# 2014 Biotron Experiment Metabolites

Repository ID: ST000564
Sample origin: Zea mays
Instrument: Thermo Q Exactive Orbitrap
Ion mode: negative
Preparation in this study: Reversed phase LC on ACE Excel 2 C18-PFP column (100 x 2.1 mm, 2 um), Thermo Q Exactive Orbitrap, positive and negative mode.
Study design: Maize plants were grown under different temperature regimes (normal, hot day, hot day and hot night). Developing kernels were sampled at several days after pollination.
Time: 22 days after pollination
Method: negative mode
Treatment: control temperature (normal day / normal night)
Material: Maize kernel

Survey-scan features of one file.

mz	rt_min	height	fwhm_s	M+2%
217.0825	1.36	5.2e4	5	-
118.0145	1.36	4.6e4	70	-
141.0194	1.37	9.3e4	81	-
295.0645	1.38	5.1e4	15	-
293.0491	1.38	3.9e4	19	-
412.1458	1.38	3.2e4	6	-
442.0171	1.38	1.3e5	21	-
649.1828	1.39	4.9e4	14	-
649.1145	1.39	4.3e4	6	-
217.0483	1.39	5.7e4	18	-
563.1463	1.40	2.7e5	6	6
218.0666	1.40	3.8e4	8	-
631.1325	1.40	3.3e4	7	-
571.1287	1.40	7.4e4	7	-
629.1553	1.40	5.3e4	5	-
563.1800	1.40	4.9e4	5	-
473.1501	1.41	2.4e5	7	-
509.1284	1.41	1.6e5	6	34
655.1325	1.41	1.4e5	7	-
577.1141	1.41	4.7e4	5	-
723.1185	1.41	3.3e4	7	-
215.0328	1.43	5.4e4	21	-
118.9926	1.43	5.1e4	120	-
187.1084	1.43	1.8e5	8	-
219.0510	1.43	5.4e4	10	-
255.0960	1.44	4.7e4	6	-
168.0301	1.44	3.1e4	9	-
122.0247	1.47	1.2e5	10	-
490.1606	1.47	4.0e4	10	-
111.0085	1.48	6.3e4	2	-
278.0012	1.49	1.1e5	10	-
345.9892	1.49	5.7e4	9	-
149.0471	1.49	3.7e4	6	-
165.0226	1.49	3.5e4	18	-
111.0199	1.50	4.0e5	13	-
284.0181	1.50	1.2e5	11	-
293.9743	1.50	7.5e4	12	-
111.0085	1.50	5.6e4	1	-
301.9818	1.51	6.6e4	10	-
291.0832	1.51	6.2e4	10	-
177.0765	1.51	1.1e5	12	-
352.0059	1.51	3.2e4	12	-
245.0774	1.53	5.0e4	10	-
116.0353	1.53	4.9e4	15	-
200.0564	1.54	4.2e4	17	-
123.0200	1.55	3.1e4	55	-
111.0085	1.55	6.5e4	9	-
78.9585	1.55	4.1e4	9	-
127.0037	1.59	4.0e4	45	-
78.9583	1.59	3.5e4	1	-
243.0619	1.60	9.4e4	14	-
248.0397	1.61	3.6e5	13	-
218.0292	1.61	1.2e5	9	-
147.0298	1.61	1.1e5	12	-
201.0376	1.61	1.2e5	12	-
78.9585	1.61	3.5e4	3	-
196.0476	1.62	3.4e4	10	-
180.0527	1.62	4.0e4	9	-
249.0431	1.62	3.2e4	12	-
226.0333	1.63	5.3e4	16	-
135.0505	1.64	1.8e5	13	-
170.0236	1.64	1.6e5	12	-
186.0407	1.64	6.4e4	16	-
204.0510	1.64	1.5e5	16	-
135.0443	1.64	6.2e4	11	-
286.0170	1.65	8.4e4	10	-
440.0360	1.65	4.6e4	12	-
425.0914	1.65	8.8e4	19	-
458.0161	1.65	6.8e4	17	-
305.0695	1.65	6.0e4	12	-
172.0207	1.65	5.0e4	11	-
151.0455	1.65	4.4e4	10	-
635.1409	1.66	3.4e4	9	-
112.9725	1.66	3.1e4	5	-
357.1034	1.66	3.8e5	14	-
261.0728	1.66	6.8e4	13	-
347.0748	1.66	4.0e4	16	-
311.0978	1.67	9.8e4	16	-
414.0096	1.67	3.9e4	11	-
464.0332	1.68	5.3e4	11	-
338.0663	1.68	5.1e4	14	-
427.9827	1.68	3.1e4	15	-
186.9295	1.68	5.9e4	62	-
404.0542	1.68	3.6e4	13	-
359.9960	1.69	6.4e4	17	-
418.0279	1.69	4.8e4	12	-
397.0491	1.69	4.3e4	10	-
78.9585	1.69	3.5e4	3	-
418.0536	1.69	1.1e5	19	-
358.1071	1.69	5.2e4	14	-
326.0422	1.69	4.0e4	16	-
653.1401	1.69	3.2e4	9	-
304.0606	1.70	1.4e5	20	-
426.0360	1.70	4.0e4	17	-
390.0293	1.71	1.2e5	19	-
228.0491	1.71	9.8e4	14	-
308.0814	1.71	5.7e4	18	-
396.0450	1.72	2.9e5	18	-
235.9259	1.72	3.8e4	52	-
78.9584	1.72	3.6e4	1	-
178.9775	1.72	1.3e5	64	-
230.9558	1.73	9.5e4	59	-
111.0085	1.73	5.8e4	5	-
248.9090	1.74	5.1e4	53	-
78.9584	1.76	3.4e4	2	-
173.9260	1.76	3.2e4	61	-
402.8982	1.78	3.2e4	19	-
134.9934	1.78	3.2e4	22	-
78.9584	1.78	3.2e4	1	-
436.0514	1.79	9.5e4	11	-
150.9826	1.79	3.7e4	60	-
404.0145	1.80	3.7e4	8	-
458.0323	1.80	7.7e4	9	-
476.0130	1.81	4.4e4	12	-
204.9019	1.81	4.3e4	52	-
504.0121	1.81	3.9e4	10	-
328.8940	1.81	3.7e4	58	-
482.0309	1.82	1.2e5	12	-
331.9970	1.82	4.6e4	13	-
444.0329	1.82	3.5e4	8	-
124.9835	1.83	3.7e4	53	-
192.9285	1.83	3.2e4	34	-
129.9757	1.84	6.6e4	40	-
227.0172	1.85	4.9e4	8	-
174.9338	1.85	4.6e4	52	-
112.9723	1.85	3.6e4	13	-
197.0255	1.86	3.9e4	13	-
305.0181	1.86	9.4e4	16	-
207.9311	1.86	3.2e4	56	-
290.0882	1.87	4.5e4	21	-
170.9442	1.87	3.2e4	7	-
177.0402	1.87	2.1e5	17	-
136.9097	1.90	3.5e4	50	-
159.0298	1.90	2.2e5	18	-
142.9466	1.92	3.3e4	41	-
257.9928	1.93	6.9e4	14	-
240.0126	1.93	5.9e4	13	-
264.0103	1.94	1.2e5	15	-
325.9808	1.94	4.8e4	14	-
185.9937	1.95	5.4e4	14	-
250.9749	1.95	3.2e4	12	-
342.0435	1.96	5.2e4	9	-
82.9713	1.96	3.2e4	68	-
168.0243	1.96	1.3e5	13	-
204.0876	1.97	3.8e4	16	-
505.9885	1.97	7.7e4	87	-
288.1197	1.97	5.0e4	18	-
168.0183	1.97	3.9e4	13	-
324.9783	1.98	1.3e5	15	-
278.9978	1.98	6.0e4	14	-
91.0125	1.98	3.4e4	16	-
224.9797	1.98	3.3e4	13	-
567.9155	1.99	5.5e4	70	-
166.0130	1.99	3.6e4	10	-
302.9962	2.00	3.2e5	14	-
257.0159	2.00	9.1e4	14	-
254.9899	2.00	4.5e4	13	-
310.9690	2.00	3.6e4	13	-
193.0236	2.00	1.7e5	14	-
405.0276	2.00	1.6e5	12	-
173.0089	2.00	1.0e5	15	-
380.9137	2.00	3.2e4	13	-
213.0017	2.01	4.1e5	14	-
270.9599	2.01	6.7e4	15	-
101.0241	2.01	1.2e5	29	-
290.9443	2.01	8.8e4	14	-
252.9467	2.01	8.2e4	14	-
296.9788	2.01	4.3e4	13	-
111.0085	2.02	3.3e5	15	-
235.0083	2.02	2.4e5	14	-
248.9778	2.02	8.3e4	14	-
364.9410	2.02	7.7e4	14	-
381.0301	2.02	4.8e4	11	-
304.0002	2.02	3.8e4	12	-
300.9479	2.03	4.7e4	12	-
130.0509	2.03	9.3e4	14	-
320.9336	2.03	3.7e4	13	-
448.9918	2.03	3.1e4	12	-
342.9588	2.04	1.1e5	14	-
370.9575	2.04	6.1e4	14	-
318.9618	2.04	3.8e4	13	-
274.9720	2.04	2.2e5	14	-
348.9767	2.04	1.9e5	14	-
310.9781	2.04	8.8e4	13	-
191.0126	2.04	8.0e4	14	-
427.0097	2.04	7.0e4	11	-
312.9264	2.04	6.7e4	14	-
296.9537	2.04	5.3e4	13	-
332.9600	2.04	5.1e4	14	-
176.9600	2.04	4.6e4	26	-
78.9585	2.04	4.1e4	17	-
234.9836	2.05	1.2e5	14	-
432.9288	2.05	3.4e4	13	-
199.9400	2.05	3.7e4	51	-
414.9738	2.06	4.1e4	13	-
154.9464	2.09	5.8e4	62	-
372.9013	2.11	4.2e4	16	-
362.0508	2.11	1.9e5	15	-
384.9347	2.11	7.2e4	44	-
128.9749	2.11	5.4e4	58	-
